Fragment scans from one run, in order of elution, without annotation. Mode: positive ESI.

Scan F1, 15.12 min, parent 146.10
59.90,92|60.91,62|77.00,52|91.01,57|100.91,100

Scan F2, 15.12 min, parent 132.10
57.90,9|62.90,100

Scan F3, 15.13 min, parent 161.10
57.90,13|77.00,15|91.01,100|105.02,90|143.02,63|161.05,89

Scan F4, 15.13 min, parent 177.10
55.90,69|93.01,40|93.03,59|135.86,24|148.96,100

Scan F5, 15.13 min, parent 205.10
55.02,35|91.01,67|105.00,24|205.06,100

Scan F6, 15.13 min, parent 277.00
55.02,100|91.01,96|95.04,33

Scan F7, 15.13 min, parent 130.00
56.02,33|60.91,20|84.00,100

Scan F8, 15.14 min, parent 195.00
51.00,14|65.00,33|77.00,81|81.92,18|92.99,5|95.00,100|107.00,5|120.97,11|120.98,27|167.00,32

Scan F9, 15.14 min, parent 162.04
51.00,42|84.92,18|162.06,100

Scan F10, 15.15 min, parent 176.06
176.06,100

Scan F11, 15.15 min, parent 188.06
55.03,16|83.04,40|92.00,14|93.01,100|106.02,23|187.97,40

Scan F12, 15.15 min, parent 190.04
58.04,100

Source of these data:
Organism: Homo sapiens
Mass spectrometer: ABI Sciex 5600 TripleTOF
Material: serum
Treatment: standardized isocaloric diet
Time: 4 weeks on diet
Method: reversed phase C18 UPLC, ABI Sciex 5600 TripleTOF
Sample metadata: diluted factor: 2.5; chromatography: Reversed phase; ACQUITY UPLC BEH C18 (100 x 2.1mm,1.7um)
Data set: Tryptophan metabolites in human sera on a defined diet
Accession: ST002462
